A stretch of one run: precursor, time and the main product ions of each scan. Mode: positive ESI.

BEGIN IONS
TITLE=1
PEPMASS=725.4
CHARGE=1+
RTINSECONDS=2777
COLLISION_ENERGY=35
225.2 18
251.2 118
253.1 15
269.2 380
271.2 25
281.2 18
287.2 177
377.4 16
383.3 44
395.3 94
401.2 52
413.2 65
419.3 368
431.2 93
545.4 26
563.3 999
592.9 15
596.1 13
689.1 36
691.4 17
END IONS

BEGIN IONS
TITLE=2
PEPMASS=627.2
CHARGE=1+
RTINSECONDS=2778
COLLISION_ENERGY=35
183.1 25
205.1 47
225.1 35
226.2 37
230.2 54
280.7 69
303.1 885
304.1 999
328.3 119
333.1 24
337.1 29
344.2 24
373.1 28
412.2 29
445.0 30
448.2 182
465.1 182
466.1 765
499.0 28
555.6 29
575.0 46
592.4 40
596.2 133
609.2 46
610.0 58
611.1 31
612.1 30
619.2 34
END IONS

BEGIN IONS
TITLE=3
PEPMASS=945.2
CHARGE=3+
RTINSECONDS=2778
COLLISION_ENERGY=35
352.4 63
397.4 144
591.4 120
665.9 72
690.8 113
783.5 316
814.6 76
832.5 72
835.8 297
840.4 72
841.2 234
892.8 342
909.4 151
966.1 510
1012.1 171
1014.9 999
1020.6 164
1035.5 99
1044.3 86
1058.5 54
1086.0 90
1134.6 212
1190.5 194
1242.8 325
1270.5 76
1300.9 72
1431.7 85
1446.9 401
END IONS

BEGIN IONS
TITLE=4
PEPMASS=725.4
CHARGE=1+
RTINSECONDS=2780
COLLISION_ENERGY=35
209.0 13
251.2 153
253.1 26
269.2 350
271.2 17
281.1 11
287.2 169
299.1 12
365.3 10
377.3 12
383.2 30
395.4 68
401.3 48
413.3 79
419.2 340
431.3 93
545.3 24
557.2 11
559.5 11
563.3 999
593.2 14
689.3 20
707.2 25
END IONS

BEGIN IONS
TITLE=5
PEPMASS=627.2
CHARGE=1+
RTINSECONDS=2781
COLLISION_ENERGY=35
303.1 999
327.2 14
337.2 12
345.2 19
411.3 14
413.5 15
416.2 14
429.3 12
447.2 12
465.0 709
465.7 14
521.8 11
553.1 12
560.9 14
603.8 12
609.1 32
617.9 22
END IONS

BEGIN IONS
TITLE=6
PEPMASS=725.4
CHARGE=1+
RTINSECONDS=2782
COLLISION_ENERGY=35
209.1 17
251.2 144
252.2 33
253.2 16
269.1 387
270.2 94
271.2 17
287.2 153
288.3 34
299.3 27
383.3 35
395.3 72
396.2 23
401.2 42
413.4 85
414.4 33
419.2 411
420.3 118
431.3 78
432.3 42
545.2 41
546.4 17
557.2 20
563.2 999
564.4 439
596.8 18
689.3 36
707.3 35
END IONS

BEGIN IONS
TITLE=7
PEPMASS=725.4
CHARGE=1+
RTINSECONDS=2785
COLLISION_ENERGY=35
209.1 13
241.2 12
251.1 133
267.2 10
269.1 336
271.2 21
281.2 17
287.2 166
299.2 12
365.2 17
377.4 15
383.2 33
395.4 76
401.3 32
413.2 76
419.2 379
431.3 77
545.2 35
557.4 15
563.2 999
575.3 12
581.2 11
688.8 11
689.5 32
707.2 27
END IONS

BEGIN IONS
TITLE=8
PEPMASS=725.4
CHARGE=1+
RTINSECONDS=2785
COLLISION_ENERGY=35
209.1 17
223.1 13
251.1 135
252.3 33
253.2 30
267.1 16
269.1 405
270.2 69
281.3 20
287.2 173
288.2 35
299.2 18
383.2 49
395.3 76
401.2 47
413.2 102
414.3 25
419.1 362
420.3 104
431.2 91
432.2 26
545.3 15
563.3 999
564.4 337
593.3 26
689.3 32
690.5 14
707.3 27
END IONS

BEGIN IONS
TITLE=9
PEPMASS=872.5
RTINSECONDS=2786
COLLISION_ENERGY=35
251.2 197
270.1 242
287.2 281
288.1 224
413.4 423
414.3 146
431.2 127
432.3 295
513.5 126
540.2 142
563.4 194
564.6 209
603.4 134
651.6 409
673.1 220
679.3 999
709.2 521
710.0 393
710.6 415
716.4 264
724.9 620
725.6 475
726.8 134
728.4 829
819.8 948
820.8 924
836.2 160
858.6 158
END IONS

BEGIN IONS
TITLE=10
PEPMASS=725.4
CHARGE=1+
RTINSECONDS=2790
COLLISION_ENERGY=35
241.2 19
251.1 129
252.1 61
253.3 21
269.1 326
270.2 105
271.3 25
287.1 195
288.2 30
359.3 14
377.3 16
383.3 30
384.3 14
395.3 92
401.3 33
402.2 22
413.2 111
414.2 32
419.1 395
420.3 130
431.2 71
432.2 31
545.3 30
557.7 14
563.3 999
564.4 427
594.1 14
707.3 29
END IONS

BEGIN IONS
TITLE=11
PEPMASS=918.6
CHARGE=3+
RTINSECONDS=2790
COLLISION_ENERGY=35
593.3 73
600.0 51
769.7 70
781.8 50
819.9 217
820.5 77
853.2 104
874.3 205
875.5 81
880.1 999
881.1 64
889.5 65
904.3 65
1023.3 159
1080.5 306
1081.3 490
1100.6 170
1101.6 52
1157.2 208
1158.1 100
1162.8 48
1171.8 76
1198.7 81
1229.3 463
1230.2 256
1326.6 50
1439.7 106
1440.6 87
END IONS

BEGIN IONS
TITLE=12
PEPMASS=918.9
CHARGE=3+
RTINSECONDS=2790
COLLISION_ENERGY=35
593.3 104
714.3 51
769.7 57
779.4 47
781.7 84
814.9 53
820.1 300
874.4 268
875.6 83
879.6 55
880.3 999
889.5 59
988.4 58
1014.4 62
1023.2 142
1024.3 65
1080.8 647
1081.9 250
1100.7 168
1101.4 68
1157.0 166
1157.9 401
1172.9 58
1229.1 228
1229.9 570
1230.8 64
1439.5 128
1440.7 70
END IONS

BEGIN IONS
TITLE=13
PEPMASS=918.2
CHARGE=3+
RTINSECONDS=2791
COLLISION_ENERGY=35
593.4 95
781.6 73
791.4 62
819.8 243
820.5 51
870.8 96
874.3 231
880.0 999
880.9 59
889.6 51
904.3 80
987.4 82
1014.1 81
1023.2 100
1080.7 501
1100.0 88
1100.6 137
1157.0 129
1157.8 185
1171.5 68
1172.2 54
1198.8 67
1214.0 62
1229.2 240
1229.8 253
1269.5 53
1313.7 76
1439.7 105
END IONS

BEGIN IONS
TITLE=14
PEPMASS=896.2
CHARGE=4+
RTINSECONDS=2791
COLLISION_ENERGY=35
650.8 50
678.8 50
710.4 51
712.5 272
713.1 95
724.3 214
724.9 129
761.5 263
773.0 68
794.3 55
822.6 73
866.0 60
870.2 999
871.2 140
913.6 192
914.6 65
922.8 89
926.4 71
970.3 169
1017.7 116
1019.7 52
1035.6 76
1068.2 778
1069.4 75
1141.6 108
1300.5 117
1301.5 69
1447.7 80
END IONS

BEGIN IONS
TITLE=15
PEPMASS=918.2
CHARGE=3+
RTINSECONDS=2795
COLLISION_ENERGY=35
593.3 53
600.0 53
714.1 61
769.8 55
814.9 76
820.0 331
820.6 75
871.2 59
874.2 298
875.5 49
880.2 999
881.6 66
889.4 68
904.3 113
988.3 57
1023.0 71
1080.6 326
1081.4 309
1100.5 103
1101.5 90
1156.9 169
1157.6 201
1171.9 108
1229.4 374
1230.2 124
1270.0 97
1278.9 65
1439.5 68
END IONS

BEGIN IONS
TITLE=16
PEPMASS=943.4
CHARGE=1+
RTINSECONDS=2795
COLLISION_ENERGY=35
362.1 19
444.1 10
482.2 12
500.1 40
505.3 19
519.0 10
527.3 10
543.1 23
604.4 20
619.1 17
661.2 36
681.2 20
716.1 35
762.2 24
767.5 10
785.3 999
812.9 14
827.4 12
872.6 11
900.8 11
925.3 161
END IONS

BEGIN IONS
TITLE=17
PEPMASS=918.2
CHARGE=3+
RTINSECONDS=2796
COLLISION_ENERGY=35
593.4 59
769.6 48
820.1 246
852.9 61
874.4 207
875.6 47
880.1 999
881.0 95
889.7 59
904.5 40
925.7 54
975.6 59
1014.4 63
1023.6 172
1080.8 393
1081.6 252
1100.3 95
1101.5 74
1157.4 248
1158.2 140
1171.8 41
1181.0 47
1198.7 46
1199.8 45
1229.4 335
1230.2 132
1439.6 155
1440.7 94
END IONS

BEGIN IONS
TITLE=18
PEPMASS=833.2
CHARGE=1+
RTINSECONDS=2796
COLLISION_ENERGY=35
356.2 136
369.4 71
412.3 107
415.5 126
483.0 63
524.4 75
592.1 107
602.7 198
607.6 100
634.1 100
652.0 164
685.3 119
712.9 208
728.8 83
735.7 60
743.2 110
763.7 162
765.3 378
773.2 301
787.0 39
788.4 79
797.3 55
799.3 999
802.0 81
809.4 323
815.1 366
827.6 79
833.5 107
END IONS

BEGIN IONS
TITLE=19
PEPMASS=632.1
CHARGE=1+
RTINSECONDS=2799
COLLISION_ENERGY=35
201.9 22
219.0 40
233.1 15
235.0 12
251.0 22
259.0 12
306.8 10
348.0 36
380.1 30
399.9 16
413.0 591
414.0 26
428.7 11
467.2 72
469.2 24
470.4 11
485.0 14
503.0 999
524.1 21
532.6 14
542.0 610
542.8 11
557.1 165
608.7 11
614.1 90
END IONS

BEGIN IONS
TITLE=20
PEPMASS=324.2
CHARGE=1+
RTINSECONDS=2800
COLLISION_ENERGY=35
212.1 35
268.1 999
278.2 10
306.1 17
END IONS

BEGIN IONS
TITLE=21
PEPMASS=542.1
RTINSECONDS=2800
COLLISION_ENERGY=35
174.9 15
176.8 17
208.9 118
219.0 20
250.9 12
256.3 12
273.1 12
289.1 106
321.1 151
348.3 13
379.9 15
395.0 43
408.3 19
410.3 11
413.1 999
467.1 196
523.1 20
524.1 115
END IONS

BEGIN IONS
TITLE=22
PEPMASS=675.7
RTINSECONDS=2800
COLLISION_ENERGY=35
211.1 408
380.9 470
413.1 406
458.3 805
485.4 862
495.1 161
501.0 234
504.7 255
508.9 341
514.6 498
517.5 384
525.3 213
536.2 277
539.0 329
544.2 289
547.0 160
569.2 244
570.7 213
595.8 163
601.3 524
611.1 389
616.3 454
631.5 477
632.4 457
639.2 635
642.3 413
657.0 679
657.8 999
END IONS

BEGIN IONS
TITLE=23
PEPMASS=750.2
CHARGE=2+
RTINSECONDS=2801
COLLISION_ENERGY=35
302.4 216
340.2 190
426.5 394
447.8 174
522.9 420
548.2 164
585.6 329
587.3 209
591.9 158
599.5 368
628.2 177
640.4 185
644.8 165
648.8 263
652.2 243
660.0 243
662.4 207
675.1 164
714.1 348
716.7 525
730.3 236
731.9 674
782.9 999
847.4 191
853.8 277
891.4 412
1066.2 300
1088.8 158
END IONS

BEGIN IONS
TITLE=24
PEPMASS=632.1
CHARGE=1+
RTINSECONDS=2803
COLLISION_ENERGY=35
219.0 86
234.3 14
235.1 47
250.9 42
274.1 11
289.2 30
324.9 17
348.0 18
380.4 15
395.0 13
413.0 575
467.2 76
483.9 10
485.0 20
503.0 999
523.9 24
524.8 14
542.0 491
542.9 30
557.0 182
606.2 13
613.9 117
END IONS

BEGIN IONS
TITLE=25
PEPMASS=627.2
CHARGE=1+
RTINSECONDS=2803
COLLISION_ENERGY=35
205.2 14
218.4 17
265.1 16
269.5 34
296.8 19
303.1 759
345.1 39
369.2 40
373.1 24
381.1 17
419.2 13
465.1 999
497.3 13
498.0 12
502.8 22
529.0 19
530.5 15
567.6 16
579.2 13
581.8 18
585.5 14
598.2 24
606.2 54
607.2 20
608.2 10
609.1 62
609.8 20
END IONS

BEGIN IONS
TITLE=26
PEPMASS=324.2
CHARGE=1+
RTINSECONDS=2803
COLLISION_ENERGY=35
212.1 29
268.1 999
278.1 16
306.1 15
END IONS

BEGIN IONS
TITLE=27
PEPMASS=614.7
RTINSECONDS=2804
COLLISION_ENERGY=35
207.0 145
250.0 206
253.0 560
285.2 366
299.6 939
305.1 563
355.4 163
397.1 256
399.6 999
416.9 285
418.2 903
434.5 162
436.3 489
441.6 297
442.3 274
450.4 224
452.5 142
477.0 163
485.3 580
501.2 367
546.5 315
570.9 122
576.6 417
584.0 203
596.2 528
597.5 722
599.1 356
END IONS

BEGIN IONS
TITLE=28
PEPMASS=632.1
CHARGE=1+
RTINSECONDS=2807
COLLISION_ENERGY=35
201.9 25
219.1 73
235.1 35
250.9 11
274.3 12
289.2 25
306.9 24
324.7 24
354.9 11
395.2 11
400.0 17
404.2 10
413.0 660
414.0 22
467.2 111
485.2 20
503.0 999
512.3 18
524.0 41
542.1 495
542.9 17
557.1 137
573.4 17
594.4 12
614.0 151
631.8 21
END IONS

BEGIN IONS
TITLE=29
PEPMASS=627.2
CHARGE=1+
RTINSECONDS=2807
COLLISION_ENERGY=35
206.1 11
234.9 16
264.9 38
303.1 846
345.0 20
387.2 19
390.2 32
401.7 23
446.2 60
447.1 10
465.0 999
496.6 12
497.4 34
518.9 15
537.9 26
578.4 16
580.7 15
583.1 11
584.0 19
588.7 24
607.0 31
608.6 20
609.7 28
618.4 41
END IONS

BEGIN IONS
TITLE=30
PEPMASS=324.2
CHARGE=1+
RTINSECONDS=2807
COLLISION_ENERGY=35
212.0 31
268.1 999
278.1 29
306.0 17
END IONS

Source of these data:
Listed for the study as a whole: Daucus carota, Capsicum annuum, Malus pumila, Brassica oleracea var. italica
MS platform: LTQ-FT (Thermo Fisher Scientific)
Sample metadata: tissue: peeled bulb; organism: Allium cepa; isolate: KDRI2022_SE62_KP012
Title: LC-MS analysis of 15 vegetables and fruits
